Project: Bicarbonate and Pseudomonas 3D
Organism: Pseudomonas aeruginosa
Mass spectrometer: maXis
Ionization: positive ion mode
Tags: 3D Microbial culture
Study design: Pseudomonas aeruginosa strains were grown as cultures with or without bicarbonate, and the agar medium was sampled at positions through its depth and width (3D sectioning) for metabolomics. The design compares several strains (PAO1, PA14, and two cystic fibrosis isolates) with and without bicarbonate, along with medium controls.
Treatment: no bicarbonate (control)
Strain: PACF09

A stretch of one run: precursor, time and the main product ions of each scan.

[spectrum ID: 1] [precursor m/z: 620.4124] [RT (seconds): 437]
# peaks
178.9717;76  188.1045;71  213.2151;82  215.0214;74  232.1411;85
247.2151;62  279.2039;62  282.1648;70  298.1718;93  308.1913;76
311.0384;66  315.1923;70  333.1748;82  334.1987;88  335.0569;78
336.2185;85  341.3024;94  352.2155;76  357.1870;72  365.1424;65
437.2319;67  451.0809;63  456.3352;66  520.4400;95  540.0109;100
606.6149;70  617.8581;65  618.5747;73

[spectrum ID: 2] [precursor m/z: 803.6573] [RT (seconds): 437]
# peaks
79.0528;13  104.1051;11  184.0732;100  185.0765;34  185.9769;10
229.1465;13  244.0934;10  264.0602;9  293.0931;10  333.8391;14
336.0145;10  337.2253;12  342.8884;9  371.1607;14  403.3545;11
422.0538;12  423.7584;12  430.9618;10  526.3792;11  527.2916;11
549.3492;10  586.6170;11  598.0339;10  622.1889;12  669.1439;16
739.2778;12  785.5963;10  789.0376;12

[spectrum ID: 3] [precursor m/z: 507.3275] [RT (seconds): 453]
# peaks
89.0570;6  97.1001;6  98.0347;8  153.1290;13  154.1311;7
171.1379;6  172.0697;8  177.1574;7  193.0611;10  195.0354;7
217.1221;6  225.1113;7  228.0885;7  233.0990;6  244.0592;8
249.0185;7  258.2843;12  282.3168;11  301.1516;7  302.1389;6
328.7953;7  337.3383;6  352.0811;6  381.1841;7  393.1930;7
433.1018;6  443.3295;6  507.3303;100

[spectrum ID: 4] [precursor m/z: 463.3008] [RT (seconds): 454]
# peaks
97.9913;10  122.0733;12  154.9418;11  163.1002;10  178.1323;12
181.0812;12  184.0652;14  199.0953;13  207.1376;12  216.8790;12
235.0971;16  239.0513;12  239.0851;13  275.1366;10  276.1696;15
293.0181;10  302.8406;11  303.1520;9  309.1690;10  316.1562;10
353.1815;11  372.1224;11  372.8474;12  377.1891;11  378.1977;10
415.2413;11  459.3760;10  463.3016;100

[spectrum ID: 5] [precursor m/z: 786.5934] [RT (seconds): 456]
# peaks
85.1044;13  111.1170;11  117.0894;12  173.0437;13  184.0736;100
184.1057;12  185.0709;17  253.1098;12  261.0294;12  265.2598;12
292.1104;11  320.1201;12  416.0925;14  421.2823;12  427.2271;12
439.2292;11  458.1671;13  470.1578;11  477.1182;11  529.1052;11
549.9596;14  561.5150;13  605.5475;25  645.5942;14  646.5491;12
688.3911;12  741.3925;12  786.5911;13

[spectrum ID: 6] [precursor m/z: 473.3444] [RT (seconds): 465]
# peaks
139.1147;9  146.1121;9  158.0651;12  184.0737;11  197.0923;8
201.1707;9  207.2121;8  209.0991;7  216.0077;10  227.1409;7
234.1929;8  239.1007;7  245.0415;8  245.1162;9  247.2120;9
274.2078;8  323.3505;9  333.0950;7  337.2107;10  341.1864;8
393.0063;7  393.6686;7  403.2787;8  412.2173;7  425.3434;10
429.2428;10  470.5243;7  473.3452;100

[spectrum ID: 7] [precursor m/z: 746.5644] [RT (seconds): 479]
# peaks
76.9532;15  95.0873;18  138.0524;16  149.1310;14  168.0650;15
184.0718;100  204.0852;23  264.2283;16  264.2606;15  295.1523;14
310.3152;19  313.1595;15  317.0869;16  323.2006;22  351.0341;16
353.1713;16  377.2609;19  377.3040;15  383.2674;16  390.2922;15
421.2269;20  422.2513;16  432.9740;15  433.3008;18  462.2312;17
605.5527;50  606.5496;33  607.5519;31

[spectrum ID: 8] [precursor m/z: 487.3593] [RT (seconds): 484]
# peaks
101.0690;12  135.0813;13  140.0681;11  142.0630;11  166.0890;11
188.0291;11  199.1122;9  203.1377;10  215.1350;11  228.2146;12
234.9570;10  235.0180;15  242.8713;9  248.1410;9  263.1952;14
264.1990;13  317.2034;12  327.7402;11  331.2618;10  351.2163;8
367.3525;10  433.0977;12  439.3167;10  443.3463;9  445.3240;13
462.3376;10  484.3528;9  487.3568;100

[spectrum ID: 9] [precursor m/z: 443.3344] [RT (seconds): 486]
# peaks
95.0815;8  109.0295;9  124.0867;10  131.0868;9  134.9935;11
157.0970;10  162.9048;9  183.0312;10  185.0103;8  189.0061;8
199.1515;10  203.9516;9  218.1045;8  221.1445;12  224.0895;8
230.0772;12  244.9700;8  249.0343;10  257.1101;10  271.2305;9
273.1851;10  286.8684;11  288.7366;8  321.2450;9  323.2396;9
389.1187;9  397.2974;9  443.3332;100

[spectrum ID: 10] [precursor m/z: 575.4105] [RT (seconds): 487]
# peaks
109.0648;11  133.0858;9  136.0742;12  165.0915;11  175.1077;11
199.1264;11  209.1222;11  217.0139;12  247.2043;13  251.1278;10
255.1855;10  291.2264;15  301.1379;17  301.2207;9  305.2509;10
309.0399;9  315.1994;11  318.2062;12  321.2409;24  326.2163;10
335.2183;12  335.2436;16  362.2728;11  370.1697;10  397.3570;10
399.1341;12  403.2324;13  575.4095;100

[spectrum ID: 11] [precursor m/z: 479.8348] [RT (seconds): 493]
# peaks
95.0834;48  96.0063;44  117.9664;49  124.0823;75  127.1500;52
133.0890;60  144.9825;61  157.0895;55  166.0916;75  177.1111;89
181.1616;56  184.0194;56  184.0690;46  195.1243;52  219.0978;48
223.0671;71  283.1730;100  287.1512;44  307.1453;44  315.2275;51
346.1055;44  380.3192;44  389.2912;62  421.2334;48  439.2458;52
476.8100;46  477.3313;51  477.3658;52

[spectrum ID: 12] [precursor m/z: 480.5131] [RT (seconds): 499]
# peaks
87.8885;12  102.0948;17  106.0653;12  115.0592;13  167.9927;11
171.1168;13  183.0661;13  185.0780;14  206.1234;12  210.0775;12
226.2537;14  228.2290;13  244.1680;14  256.2654;23  258.2780;28
260.2784;13  277.1682;11  281.0536;11  353.0441;12  357.2846;13
422.9895;13  432.3618;12  433.3005;11  437.3400;12  441.1184;15
441.1852;12  467.2660;14  480.5104;100

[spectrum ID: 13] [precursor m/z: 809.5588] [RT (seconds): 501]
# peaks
133.0834;13  147.1060;14  184.0734;100  185.0860;14  206.0690;13
207.1490;13  209.0042;14  257.2375;16  267.1342;12  307.2148;14
330.3217;14  365.1004;12  386.2692;13  390.2966;13  405.3048;13
419.3464;12  459.2355;12  483.2247;12  511.5448;12  515.2786;12
523.2960;12  551.4970;15  620.9398;13  623.4784;14  697.1766;15
747.5044;12  807.5195;13  809.5602;73

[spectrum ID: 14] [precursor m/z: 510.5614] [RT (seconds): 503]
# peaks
119.0808;12  135.1089;12  169.1074;12  184.0705;12  191.1792;16
210.1148;16  214.9804;13  246.1316;13  253.2077;12  258.2810;12
264.1762;20  267.0984;12  268.2854;13  282.3189;14  283.3139;25
290.1668;16  293.1473;13  350.3152;15  353.6902;14  356.1768;13
370.3375;12  371.1489;13  379.2575;16  392.3757;13  464.3140;12
494.5547;22  495.3286;16  510.5587;100

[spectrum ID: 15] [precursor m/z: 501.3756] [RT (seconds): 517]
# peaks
127.1075;5  128.9066;4  132.0810;5  134.9959;5  148.0382;5
149.0654;6  169.0533;6  177.0675;4  178.0078;6  190.0982;6
196.1364;5  201.0580;4  215.0797;5  218.8655;4  229.1104;5
236.0553;4  239.0608;4  245.0883;4  293.1341;4  320.1914;4
337.2363;4  384.2603;4  405.0291;5  408.0550;4  458.4056;4
461.7440;4  498.3954;5  501.3768;100

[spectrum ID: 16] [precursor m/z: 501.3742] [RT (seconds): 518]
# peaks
112.0515;11  124.0891;11  169.1076;9  179.1767;9  184.0762;9
197.0729;11  201.1596;8  219.1451;8  231.8415;8  231.9444;8
235.0578;8  237.0398;7  243.9197;8  249.1756;9  264.2639;8
270.3115;9  290.2079;10  306.1048;8  307.2396;10  311.2945;10
337.1452;9  347.9758;9  365.2262;8  399.2097;9  438.8630;8
455.3043;8  499.4113;8  501.3782;100

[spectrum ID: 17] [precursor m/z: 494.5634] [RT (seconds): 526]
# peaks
83.0467;9  104.1030;10  149.1333;9  154.1190;8  155.0953;9
183.0661;8  197.9248;9  205.1229;8  243.2029;13  246.9557;9
256.2639;9  270.3211;13  271.3188;15  275.1928;8  283.2639;9
283.2907;10  353.0628;9  361.1461;14  375.1810;8  399.1538;8
405.8094;9  435.3096;9  439.2000;10  439.8043;8  447.2968;10
452.2426;10  491.3027;9  494.5634;100

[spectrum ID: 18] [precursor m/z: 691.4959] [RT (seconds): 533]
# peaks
89.0589;6  127.0985;8  133.0857;10  151.1036;7  172.7902;7
178.1218;7  184.0727;52  185.0077;7  185.0787;7  205.1400;8
236.1438;6  296.1707;9  320.9957;6  336.2623;6  341.1570;7
347.2593;6  352.2416;6  362.2652;6  380.1797;6  389.3070;8
391.3160;6  406.3061;6  422.2581;7  425.2041;6  491.7434;6
570.9940;6  688.3666;9  691.4947;100

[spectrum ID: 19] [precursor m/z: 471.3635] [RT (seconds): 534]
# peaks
86.1031;11  140.0681;10  152.0654;8  157.1194;11  158.1326;9
183.0715;7  184.0698;18  202.1220;9  222.1418;9  225.0905;10
230.1677;8  247.1495;8  252.9423;8  266.9395;7  283.0967;7
313.2227;8  313.2825;7  328.8387;12  332.1959;7  347.3455;7
348.3353;9  423.2716;9  427.3217;10  455.2616;9  462.8508;8
469.4585;9  469.5460;7  471.3622;100

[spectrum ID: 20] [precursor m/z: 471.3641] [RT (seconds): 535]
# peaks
97.0766;13  111.1149;11  139.1123;9  142.9505;8  151.0767;14
163.1485;8  176.9035;9  184.0733;10  187.0817;11  194.0900;11
195.0660;12  209.2083;9  210.0458;9  218.0722;15  238.0874;12
239.8912;12  275.1598;9  324.2876;9  326.8807;10  349.2411;9
367.1964;8  393.0299;9  396.8379;8  433.3667;8  449.1662;8
468.4095;13  469.3705;9  471.3636;100

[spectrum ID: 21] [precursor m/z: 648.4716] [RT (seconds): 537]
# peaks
126.0519;18  133.0995;18  166.0993;22  179.1260;21  180.0103;24
203.1122;19  247.1182;20  264.2681;42  265.2760;21  282.2779;20
291.1736;23  308.2087;19  309.2775;23  315.1605;18  343.2566;20
349.8580;17  350.3006;20  356.2896;20  365.9975;26  375.1541;17
379.2733;22  421.2293;18  521.3700;17  578.8197;21  645.5337;23
645.9226;19  646.4474;20  648.4730;100

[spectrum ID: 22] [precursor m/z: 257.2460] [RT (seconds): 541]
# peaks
92.0543;10  106.0673;11  117.9557;11  119.0902;12  126.9618;10
130.0675;10  131.0663;15  131.0837;10  145.0975;12  146.0597;71
147.0661;54  148.0865;14  155.0582;10  158.0557;11  159.0663;10
160.0858;12  160.9648;11  161.0505;11  169.0352;13  174.0545;11
175.0632;100  186.0500;10  188.0693;45  189.0745;17  199.1039;12
202.0838;10  214.1246;9  225.0845;10

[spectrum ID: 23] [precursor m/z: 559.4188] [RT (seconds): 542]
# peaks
126.0585;14  151.1500;13  154.0178;10  175.1129;12  205.1058;10
213.0613;13  216.0836;11  220.1524;13  221.2273;10  222.1536;12
227.2128;13  231.0944;13  255.9926;14  262.1288;14  308.2261;13
333.2074;11  333.2698;10  361.2935;12  397.3568;10  399.1418;10
419.2774;11  420.3159;19  444.3178;10  481.2606;19  481.3434;10
505.0648;10  517.3209;10  559.4178;100

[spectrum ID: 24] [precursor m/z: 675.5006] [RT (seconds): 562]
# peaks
91.0679;10  102.0666;9  131.0822;9  135.0951;9  146.0903;8
164.9279;9  183.2140;10  227.1947;9  229.0681;7  256.2279;9
272.0985;7  282.2978;10  301.2205;7  306.2609;7  311.2590;7
333.1129;8  355.1760;7  366.1418;8  376.3175;12  391.3134;8
401.2571;7  403.3080;8  417.3420;8  521.4604;8  534.5507;7
672.6363;7  673.4826;9  675.5004;100

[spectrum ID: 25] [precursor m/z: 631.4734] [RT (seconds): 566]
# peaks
110.1052;9  115.0763;11  123.1144;8  126.0608;12  139.1123;10
153.0892;11  159.0688;12  208.0026;9  212.0557;13  247.1682;8
279.1906;9  291.2278;9  304.1879;16  305.2427;9  309.1866;9
323.2146;9  334.2387;10  355.3373;9  367.3487;10  393.9486;9
403.2746;10  467.1113;11  485.1801;10  495.2052;9  560.3098;9
590.3926;9  628.9553;10  631.4716;100

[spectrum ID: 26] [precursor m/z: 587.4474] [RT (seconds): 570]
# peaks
95.0853;12  123.1122;12  132.1061;12  145.1071;10  169.0145;12
179.1260;11  197.1286;10  213.0881;12  213.1223;11  217.0812;13
217.1222;11  238.9624;11  271.2567;14  279.2670;11  285.2480;13
293.2035;12  321.1774;14  325.2763;14  334.2787;11  369.3571;12
440.3673;12  474.5817;11  517.2977;10  573.1287;11  584.6063;11
585.2842;16  585.5103;15  587.4437;100

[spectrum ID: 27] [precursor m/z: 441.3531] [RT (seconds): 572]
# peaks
91.0508;11  95.0892;14  97.0628;13  101.0710;15  109.1000;12
127.1119;15  136.0811;12  157.0912;12  159.1154;11  159.9851;11
199.0252;11  201.0156;10  212.1338;10  229.0982;15  249.2412;11
290.1466;13  311.2977;11  322.2468;11  326.3057;29  367.8211;12
371.1529;11  380.3695;10  384.3223;11  424.4091;11  438.3089;10
439.0583;11  439.5085;14  441.3514;100

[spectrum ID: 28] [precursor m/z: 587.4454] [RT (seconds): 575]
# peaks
124.0868;10  141.1028;10  150.0645;10  150.1376;11  176.1456;11
184.0723;12  200.1262;10  210.9630;11  223.0761;11  249.1598;11
249.1818;11  257.1899;10  268.9113;14  294.1491;12  304.9894;12
305.2141;13  314.1099;10  319.2105;12  319.2460;10  331.2945;10
380.7575;10  399.1023;10  541.4116;11  545.3593;10  571.5547;10
577.5247;12  585.4294;16  587.4458;100

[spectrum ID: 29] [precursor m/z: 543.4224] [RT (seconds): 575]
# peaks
107.0852;11  123.0417;8  124.0956;10  160.0808;9  166.0968;8
207.1206;7  210.2620;9  215.1993;8  222.9306;7  236.0614;9
245.2003;8  264.2831;7  265.2770;8  286.1754;8  287.3097;9
301.1414;8  303.1454;12  304.1221;8  305.2532;9  322.2256;8
339.2946;9  341.2526;8  370.2309;9  402.2296;8  459.4105;8
495.3470;8  541.4578;7  543.4226;100

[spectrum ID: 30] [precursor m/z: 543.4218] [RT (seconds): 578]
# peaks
118.0853;10  130.0602;11  140.0658;10  168.0262;9  179.0382;12
184.0723;16  192.1647;9  196.0194;10  203.1180;12  206.2033;11
245.2252;9  254.2117;10  260.1663;10  263.1985;12  283.2650;9
295.2854;10  312.0699;10  371.2374;10  375.2812;9  389.3619;9
393.3217;10  415.2173;11  490.9944;10  494.7056;13  497.3752;9
505.4447;10  541.4577;9  543.4221;100

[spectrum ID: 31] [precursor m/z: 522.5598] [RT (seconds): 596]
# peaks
85.0403;11  124.0868;26  135.0443;12  137.1010;13  149.0959;13
157.1219;12  181.1241;13  184.0782;13  195.1382;12  207.1835;12
213.8338;14  226.0368;11  242.1687;11  262.0323;11  264.2637;12
270.2801;11  274.0070;14  279.1541;13  307.2638;13  314.2120;13
373.8155;12  381.3423;13  384.3186;11  401.0145;12  429.3169;14
507.4398;12  519.4094;20  522.5589;100

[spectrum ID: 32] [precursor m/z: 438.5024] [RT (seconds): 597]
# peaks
95.0843;13  105.0686;16  107.0851;11  113.0615;11  125.0829;13
126.0607;14  126.1076;14  133.0811;12  135.1205;17  137.0929;13
140.9965;13  149.0944;12  151.1109;12  167.0407;12  197.1704;15
207.1262;19  243.2834;12  245.2406;11  251.2001;12  252.9801;12
282.2811;13  334.1768;15  336.1273;13  361.1498;11  368.1719;11
403.3383;13  404.2410;11  438.4999;100

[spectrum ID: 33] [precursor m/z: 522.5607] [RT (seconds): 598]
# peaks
81.0707;18  101.0750;17  111.0772;17  125.0836;21  125.1340;17
127.1500;18  137.0079;19  141.1004;13  166.0967;15  168.0648;15
177.1230;15  184.0789;14  214.0925;13  219.2243;17  254.2875;13
273.2277;14  285.1707;13  289.0439;15  293.9785;17  312.3261;14
337.1083;18  381.3281;26  382.3298;17  418.2504;14  420.3607;14
519.3928;15  520.6151;14  522.5601;100

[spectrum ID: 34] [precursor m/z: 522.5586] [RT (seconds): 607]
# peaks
119.0873;7  125.0650;9  131.0457;9  133.1039;7  153.1260;8
163.1458;7  212.0989;9  230.1222;7  243.2058;8  283.1633;8
293.2154;8  302.1400;7  303.2661;7  311.1502;7  322.9642;8
328.1575;7  340.2871;9  348.1781;7  352.3233;7  377.3785;8
381.3818;7  439.2330;8  481.2798;28  481.3918;8  482.2972;20
482.5168;8  520.5516;7  522.5571;100

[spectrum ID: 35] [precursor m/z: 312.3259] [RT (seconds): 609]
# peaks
81.0714;15  98.9874;10  104.0523;10  111.0437;9  114.0890;9
130.1213;9  146.0583;16  151.0963;10  157.0670;9  158.0651;10
170.1067;9  172.0849;10  175.0631;34  181.1054;10  186.0934;9
188.1163;9  200.0727;12  203.1434;12  213.1715;11  216.0962;9
216.1158;9  228.2356;10  238.0905;9  240.1375;12  255.1695;9
269.2665;9  278.8850;9  312.3243;100

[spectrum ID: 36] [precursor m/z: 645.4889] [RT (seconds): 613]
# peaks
95.0931;14  109.0316;15  124.0880;16  136.0858;12  147.1205;16
194.0319;12  202.1107;12  247.1151;12  252.2599;12  264.2708;74
265.0624;12  265.1822;14  265.2744;12  282.2777;41  319.2388;17
336.2185;13  343.2492;12  390.2370;14  419.3182;12  425.4377;12
431.3422;14  490.1359;14  495.3424;13  603.3831;15  642.3408;16
642.5845;16  643.4609;19  645.4925;100

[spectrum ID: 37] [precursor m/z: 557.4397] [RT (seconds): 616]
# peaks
77.9204;9  85.0403;9  120.0808;12  146.1000;13  187.0926;10
217.0812;9  225.1441;9  231.1034;10  262.2158;11  276.1961;11
279.1507;10  301.1413;12  303.3080;11  326.2880;11  327.0748;10
329.2101;10  367.2268;15  373.2430;9  377.2746;10  446.4325;11
453.9731;11  466.3597;10  513.3809;12  528.5201;9  536.5382;12
555.4196;14  555.4599;10  557.4373;100

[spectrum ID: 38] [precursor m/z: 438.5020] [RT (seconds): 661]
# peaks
91.0548;11  95.0853;11  101.0731;16  110.0281;11  111.0919;12
130.0669;15  144.0793;23  146.9855;15  158.9886;12  165.1247;11
179.1792;11  195.0605;13  205.1599;11  230.1526;11  235.1277;14
242.2801;12  264.2411;11  321.2201;11  328.3127;13  343.1830;12
381.2036;11  383.2750;11  394.2407;19  395.2240;12  401.3012;13
402.2215;12  436.3885;24  438.5043;100

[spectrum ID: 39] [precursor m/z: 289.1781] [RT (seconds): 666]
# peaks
56.0744;13  77.0421;12  84.9578;10  99.0410;11  107.0646;9
109.0627;10  130.0647;9  133.0507;11  134.0138;9  134.1035;11
135.0582;10  145.0639;11  146.0587;10  147.0672;27  148.0861;17
160.0707;10  166.0993;11  175.0620;100  186.0530;10  187.0579;15
188.0719;32  189.0758;18  191.1190;10  199.1431;9  215.0797;9
218.1104;9  271.2239;11  287.1998;10

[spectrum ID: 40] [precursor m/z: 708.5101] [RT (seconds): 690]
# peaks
125.0940;7  177.1097;7  191.1024;6  205.1000;7  221.1533;7
231.1003;6  287.1282;8  339.2980;8  439.2096;14  454.5025;7
495.2647;55  496.2684;28  497.2677;10  551.3294;88  552.3308;32
553.3405;7  607.3903;89  608.3910;42  609.4015;9  649.4990;10
663.3869;10  663.4504;100  664.4562;39  664.5630;7  665.4557;7
665.4721;9  705.5193;6  708.5072;7

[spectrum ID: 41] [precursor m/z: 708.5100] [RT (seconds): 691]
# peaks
184.0734;6  329.1741;5  424.2866;5  439.2077;8  441.2981;5
455.2447;5  495.2625;43  496.2695;14  509.1024;5  551.3284;67
552.3350;41  552.4052;5  553.3309;12  604.3162;5  607.3884;100
607.4682;5  608.3984;42  608.4556;5  609.3922;21  647.4899;5
654.5446;5  663.4527;88  663.5537;8  664.4559;40  665.4616;13
667.2433;6  669.2442;7  708.5038;9

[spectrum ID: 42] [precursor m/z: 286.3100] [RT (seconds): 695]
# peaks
118.0614;17  119.0722;21  133.1063;21  135.0766;21  137.0963;18
144.0458;21  144.0863;22  146.0904;21  147.0701;69  148.0895;17
157.1019;18  166.0992;17  169.0997;17  170.1067;17  174.0623;21
175.0648;100  176.0611;20  178.8546;16  186.0580;39  187.0576;46
188.0696;65  189.0791;32  189.1154;21  200.0665;18  202.0851;22
213.1227;18  233.8978;19  284.2114;21

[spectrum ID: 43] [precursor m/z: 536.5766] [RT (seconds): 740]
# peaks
95.0098;9  123.1167;9  125.0675;8  181.1216;9  246.0759;7
268.0679;7  269.3027;7  279.0082;8  284.1817;9  284.2956;9
288.1528;7  299.1958;13  301.2003;7  311.1508;7  316.1956;7
338.0693;8  338.3654;8  369.1419;8  402.3814;8  412.8434;7
430.0919;7  434.2656;8  437.4942;8  471.8062;7  494.5407;8
495.4491;7  533.5410;11  536.5773;100

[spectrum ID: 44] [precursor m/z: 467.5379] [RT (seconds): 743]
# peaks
85.1008;24  95.0660;25  101.0671;21  114.0912;22  116.0507;20
124.0846;20  148.0890;23  149.1285;27  151.0695;23  161.1338;23
172.1154;19  205.0490;26  232.1382;20  240.2702;20  242.2970;28
243.1752;25  252.1684;20  261.1162;21  287.1710;35  288.9833;19
329.1381;21  347.1419;22  381.2271;22  415.0837;20  423.3372;20
425.2616;19  426.3034;22  467.5376;100

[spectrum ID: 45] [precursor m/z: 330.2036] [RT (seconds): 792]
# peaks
83.0609;25  107.0610;28  124.0867;100  125.0722;8  126.0927;10
147.1183;9  148.0880;59  149.0754;9  149.0899;15  150.0782;9
165.1140;73  166.1158;16  189.1163;8  190.0975;10  206.1493;9
207.1243;22  207.1494;8  218.1018;8  225.0789;9  228.1218;8
230.1385;54  231.1265;13  263.2374;10  269.0560;9  274.2739;9
285.1744;9  288.2406;8  328.2374;9

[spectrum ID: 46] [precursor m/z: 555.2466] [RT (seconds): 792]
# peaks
101.8982;10  124.0850;10  160.1463;9  166.0918;9  174.9290;10
185.1241;13  190.8610;9  207.1236;11  216.9262;18  227.0359;16
228.0210;19  229.0330;12  256.1551;9  268.0624;100  269.0624;22
269.1071;13  270.0578;74  271.0615;29  309.0888;74  309.2988;10
310.0774;19  310.2084;11  311.0834;38  312.0316;9  331.3418;12
361.0672;13  416.8759;11  507.0956;11

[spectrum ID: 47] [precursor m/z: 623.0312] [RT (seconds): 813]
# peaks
125.9915;40  160.9672;37  182.9692;34  186.9158;46  195.0742;38
198.9327;33  204.9662;38  232.9296;37  254.0973;44  287.9569;35
292.9160;39  351.9570;33  356.8712;37  385.1956;40  403.0469;34
413.9734;49  432.1260;35  471.0804;39  477.9911;40  478.9825;56
516.7370;34  522.5323;55  526.3925;49  540.0099;35  551.5361;34
560.2813;42  621.4599;37  623.0286;100

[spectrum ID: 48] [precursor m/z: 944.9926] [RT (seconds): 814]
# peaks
128.0706;61  144.9944;66  168.9498;62  179.0035;64  201.0184;58
236.9293;66  258.0862;51  287.8892;61  290.9089;52  399.1337;60
471.7838;61  508.8509;57  516.2536;68  522.7504;53  523.9145;66
651.7653;67  694.3662;71  697.5177;74  777.6435;62  796.3124;83
797.8725;100  805.2165;71  821.5145;62  827.1417;61  837.6652;62
845.7040;69  847.4391;60  944.9958;78

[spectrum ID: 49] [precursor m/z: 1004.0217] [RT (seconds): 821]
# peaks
84.0332;14  204.9350;13  214.9164;12  387.0550;13  464.7556;12
477.1225;13  504.9799;12  535.3003;13  815.9296;12  840.3831;18
849.0604;21  853.0906;13  863.9761;11  868.0298;11  875.2775;12
875.5317;18  895.3029;16  897.4513;17  900.5505;17  922.0396;13
923.0129;11  927.2724;10  935.3524;11  943.7117;11  943.9932;100
944.9811;25  945.0035;22  945.9758;23

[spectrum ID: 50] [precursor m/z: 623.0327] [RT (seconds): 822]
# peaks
174.9078;26  175.9952;24  224.9592;27  267.3293;29  268.9470;32
310.9962;26  319.9992;43  331.9604;24  351.9594;32  385.8163;24
393.9665;34  395.9593;27  415.9693;24  416.9606;25  433.2011;26
442.8191;26  447.2934;24  454.7738;25  455.9922;41  475.9848;24
477.9873;34  509.6944;24  511.7248;24  522.7733;26  540.0049;67
551.4289;27  558.0161;28  623.0331;100

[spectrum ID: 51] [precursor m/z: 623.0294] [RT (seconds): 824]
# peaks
98.9875;23  228.9779;29  247.9092;20  248.9118;20  263.9954;21
264.8810;24  326.3812;24  331.9493;40  387.7943;30  388.8205;19
393.9654;34  395.9670;22  424.2780;25  455.9920;31  458.9926;20
475.6732;25  475.9918;22  477.9808;38  478.9824;30  485.2586;22
493.7198;25  497.7560;29  503.5334;19  524.2785;21  540.0017;40
558.0115;43  604.7310;21  623.0286;100

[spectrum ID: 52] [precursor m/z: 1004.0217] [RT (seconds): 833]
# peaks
193.0031;6  199.1122;8  248.1879;9  309.1795;5  334.8239;5
663.9707;9  692.1682;7  710.0417;8  763.9905;8  765.8102;8
768.7173;8  793.5832;11  833.9990;6  848.9619;8  849.9583;5
863.8474;5  869.6116;7  918.6428;5  921.9954;10  925.8806;8
943.7909;7  943.9886;100  944.9963;41  945.9750;7  946.9874;7
948.8723;9  954.1761;8  960.0797;6

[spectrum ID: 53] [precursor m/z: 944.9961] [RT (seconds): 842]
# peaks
160.0413;48  174.0501;31  261.1077;100  291.1886;36  407.9604;50
469.2683;30  586.8028;54  613.0284;28  624.7878;29  638.6716;32
661.2418;48  681.9753;38  732.3582;28  739.7138;24  746.7803;57
767.4929;48  786.1462;44  792.7812;38  819.5432;39  827.8781;41
878.9082;24  898.6591;37  912.6328;30  922.0125;47  925.4863;44
926.3694;60  941.2206;53  944.9903;89
